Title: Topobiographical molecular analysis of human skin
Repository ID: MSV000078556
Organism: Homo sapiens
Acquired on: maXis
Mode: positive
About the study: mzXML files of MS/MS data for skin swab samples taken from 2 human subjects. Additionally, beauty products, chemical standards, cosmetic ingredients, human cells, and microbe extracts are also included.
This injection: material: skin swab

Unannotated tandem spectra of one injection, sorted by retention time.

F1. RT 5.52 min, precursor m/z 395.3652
109.100,6 110.091,6 123.087,8 147.114,8 148.018,7 149.026,6 159.072,6 159.120,6 161.097,6 185.147,6 187.938,6 195.127,7 198.183,9 220.061,7 251.203,6 261.230,7 263.197,5 275.194,6 286.179,6 294.282,7 295.161,7 299.278,6 311.116,6 317.178,6 323.241,7 335.144,7 347.155,6 349.887,6 361.257,6 377.365,7 378.359,5 392.356,7 393.101,8 393.243,6 393.362,6 395.363,100

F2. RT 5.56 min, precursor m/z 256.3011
111.116,4 117.091,4 121.104,4 123.118,5 131.108,4 133.086,4 137.137,5 145.067,6 155.981,4 162.955,4 163.074,10 163.112,5 163.140,4 166.063,5 177.130,4 191.176,3 200.201,7 213.916,7 219.215,4 222.183,4 237.180,5 238.223,5 241.051,5 254.225,5 256.300,100

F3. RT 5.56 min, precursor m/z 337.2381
134.045,73 144.085,70 161.135,67 181.053,55 199.094,76 225.052,70 237.110,67 246.226,61 263.243,58 278.154,82 318.149,73 322.280,76 335.216,100 335.268,76

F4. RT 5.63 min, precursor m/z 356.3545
102.096,6 105.029,11 115.055,6 119.085,5 133.067,9 135.082,7 137.093,7 147.083,7 149.137,6 152.018,7 161.098,28 163.075,18 172.113,8 173.098,13 191.107,85 192.113,15 195.141,8 255.142,6 263.959,6 281.148,11 282.141,6 293.146,7 296.283,8 305.247,7 311.164,6 352.697,6 356.350,100

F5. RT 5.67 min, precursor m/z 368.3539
91.054,3 97.992,3 137.061,3 138.985,3 144.137,3 145.065,3 179.136,3 183.126,3 230.024,3 247.239,3 277.223,2 287.131,3 309.129,3 311.187,2 325.134,3 348.177,3 349.151,3 351.243,2 365.142,2 366.142,16 366.239,4 368.352,100

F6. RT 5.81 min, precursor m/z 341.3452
102.090,9 105.032,14 106.038,10 120.959,10 150.047,9 152.066,6 155.108,11 163.075,42 164.086,12 169.062,10 219.050,9 286.223,10 293.701,10 296.294,100 297.294,25 300.104,9 303.222,9 307.248,11 323.291,9 324.296,9 327.077,69 329.202,9 332.206,9 338.340,9 339.182,7

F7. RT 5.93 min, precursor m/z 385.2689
133.098,7 138.090,9 144.101,7 155.150,7 163.120,7 196.094,79 197.098,7 201.162,7 237.049,9 279.209,7 322.309,7 350.300,7 367.161,9 368.324,7 383.327,6 383.370,19 385.267,100

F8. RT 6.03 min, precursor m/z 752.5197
103.054,6 107.087,6 121.064,5 129.055,5 133.079,6 137.098,5 167.110,6 175.094,5 177.091,4 190.092,5 233.194,7 253.148,4 259.213,4 263.149,4 265.156,7 308.930,5 319.200,4 324.167,4 329.884,5 355.184,5 365.138,6 399.116,7 413.227,5 456.226,5 457.292,5 535.351,5 539.864,4 577.500,4 691.434,5 731.930,5 735.484,10 736.492,10 737.489,4 749.454,7 750.980,5 752.515,100

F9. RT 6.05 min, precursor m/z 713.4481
105.036,5 119.046,5 124.082,6 139.077,5 140.075,5 144.077,5 163.073,7 200.100,6 215.023,6 243.074,6 260.094,6 270.158,6 271.913,5 276.165,6 278.234,7 313.926,6 325.167,6 329.054,6 359.088,6 365.138,51 366.140,91 366.221,5 367.142,100 368.145,31 369.144,6 401.108,5 435.087,8 436.319,5 463.246,9 510.538,6 691.434,6 699.499,7 709.497,10 710.491,10 711.517,9 713.444,51

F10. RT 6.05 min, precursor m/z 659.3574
105.070,8 121.064,7 125.095,8 133.089,9 165.058,9 166.120,8 171.102,9 219.124,8 243.060,10 243.155,8 262.292,8 309.262,8 314.292,9 316.135,9 317.217,23 318.093,7 319.230,11 320.199,8 349.163,8 357.270,9 365.137,100 366.136,36 370.349,7 391.054,7 399.231,9 414.327,7 417.265,7 487.542,10 489.766,9 491.241,8 491.562,9 561.336,8 602.260,8 625.390,8 639.404,7 641.381,8

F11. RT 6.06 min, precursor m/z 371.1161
105.034,93 106.038,13 107.038,8 161.896,7 163.075,100 164.079,17 165.002,7 167.113,7 176.998,8 191.007,9 192.998,7 198.967,8 219.209,7 221.991,7 226.989,7 235.002,10 240.998,8 253.014,12 272.007,7 277.032,8 283.261,33 284.266,15 285.174,8 293.032,11 294.038,8 295.029,12 308.290,7 309.095,9 310.312,13 313.056,9 316.060,7 368.141,18 369.133,15 369.247,8 371.115,77

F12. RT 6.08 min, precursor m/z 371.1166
105.034,67 106.039,12 109.100,5 111.080,5 120.103,5 137.084,5 145.074,5 149.064,5 163.007,5 163.076,100 164.078,12 164.992,7 173.094,5 181.014,6 195.000,5 209.191,5 215.133,5 268.263,9 283.267,15 284.264,5 295.045,9 300.134,5 309.099,12 310.105,5 313.055,10 341.169,5 343.147,5 358.043,5 368.147,9 368.352,15 368.432,5 369.115,11 369.149,9 371.115,76
